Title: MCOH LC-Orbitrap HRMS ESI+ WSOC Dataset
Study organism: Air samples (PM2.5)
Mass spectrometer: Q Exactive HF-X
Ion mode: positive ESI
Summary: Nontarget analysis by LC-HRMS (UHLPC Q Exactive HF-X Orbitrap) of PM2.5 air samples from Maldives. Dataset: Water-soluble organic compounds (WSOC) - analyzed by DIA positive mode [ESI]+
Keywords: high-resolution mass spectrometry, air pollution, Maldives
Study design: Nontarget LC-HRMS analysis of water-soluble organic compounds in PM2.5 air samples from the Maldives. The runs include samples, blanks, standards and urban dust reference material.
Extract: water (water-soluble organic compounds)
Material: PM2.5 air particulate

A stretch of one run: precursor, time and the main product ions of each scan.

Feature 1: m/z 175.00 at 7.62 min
-----
• 53.0389 24
• 55.0546 49
• 58.0654 39
• 65.0387 38
• 70.0652 51
• 72.0808 100
• 79.0591 22
• 81.0773 36
• 83.0931 44
• 89.0658 40
• 91.0595 31
• 100.0791 47
• 114.0914 61
• 120.0809 67
• 148.0758 42
• 149.9720 23
• 150.0775 30
• 172.1696 69
-----

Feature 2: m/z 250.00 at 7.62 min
-----
• 53.0390 5
• 55.0546 24
• 58.0654 3
• 59.0607 10
• 65.0388 5
• 79.0591 5
• 81.0773 4
• 82.0726 4
• 83.0931 14
• 91.0595 7
• 95.0535 5
• 98.0999 8
• 100.1155 100
• 101.1178 6
• 115.0543 3
• 124.0395 4
• 128.0707 11
• 210.1490 5
-----

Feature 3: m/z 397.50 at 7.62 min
-----
• 55.0545 14
• 59.0606 29
• 83.0931 19
• 91.0594 2
• 100.1154 100
• 101.1177 8
-----

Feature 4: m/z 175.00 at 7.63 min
-----
• 53.0389 22
• 55.0546 46
• 58.0654 36
• 65.0388 35
• 70.0652 44
• 72.0808 100
• 79.0591 23
• 81.0773 31
• 83.0931 41
• 89.0658 25
• 91.0595 27
• 100.0791 44
• 114.0914 56
• 120.0809 61
• 138.9928 25
• 148.0758 42
• 150.0775 29
• 172.1697 65
-----

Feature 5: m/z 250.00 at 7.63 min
-----
• 53.0389 7
• 55.0546 28
• 58.0654 4
• 59.0607 14
• 65.0388 8
• 79.0591 6
• 80.0544 4
• 81.0773 5
• 82.0726 5
• 83.0931 15
• 91.0595 8
• 95.0535 6
• 98.0998 9
• 100.1155 100
• 101.1178 6
• 124.0394 5
• 128.0706 12
• 210.1490 6
-----

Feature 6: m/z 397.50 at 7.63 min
-----
• 55.0546 16
• 59.0607 32
• 83.0931 19
• 91.0595 2
• 100.1155 100
• 101.1178 8
-----

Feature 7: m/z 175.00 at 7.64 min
-----
• 51.0233 21
• 53.0390 22
• 55.0546 44
• 58.0654 36
• 65.0388 37
• 70.0652 43
• 72.0808 100
• 79.0591 24
• 81.0773 31
• 83.0931 40
• 89.0658 22
• 91.0595 30
• 100.0791 43
• 114.0915 49
• 120.0809 67
• 148.0758 39
• 150.0775 26
• 172.1697 65
-----

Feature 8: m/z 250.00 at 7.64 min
-----
• 53.0389 8
• 55.0546 30
• 59.0607 17
• 65.0388 10
• 79.0591 8
• 80.0544 5
• 81.0773 6
• 82.0726 5
• 83.0931 17
• 91.0595 11
• 95.0535 8
• 98.0998 11
• 100.1155 100
• 101.1178 6
• 105.0460 5
• 124.0394 7
• 128.0706 15
• 210.1490 7
-----

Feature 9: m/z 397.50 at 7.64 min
-----
• 55.0546 15
• 59.0606 31
• 83.0931 21
• 91.0595 2
• 100.1154 100
• 101.1177 8
-----

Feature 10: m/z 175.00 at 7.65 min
-----
• 53.0390 21
• 55.0546 42
• 56.0498 20
• 58.0654 34
• 65.0388 33
• 70.0653 46
• 72.0809 100
• 79.0591 21
• 81.0773 31
• 83.0931 39
• 91.0595 28
• 95.0536 19
• 100.0792 39
• 114.0915 48
• 120.0809 62
• 148.0759 39
• 150.0775 24
• 172.1697 65
-----

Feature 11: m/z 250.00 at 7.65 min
-----
• 53.0390 10
• 55.0546 33
• 58.0655 6
• 59.0607 21
• 65.0388 11
• 79.0591 10
• 80.0544 7
• 81.0773 7
• 82.0727 6
• 83.0931 20
• 91.0595 12
• 95.0536 9
• 98.0999 13
• 100.1156 100
• 101.1179 7
• 124.0395 9
• 128.0707 19
• 210.1491 9
-----

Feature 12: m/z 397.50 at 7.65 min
-----
• 55.0546 14
• 59.0607 31
• 83.0931 20
• 91.0595 2
• 100.1155 100
• 101.1178 7
-----
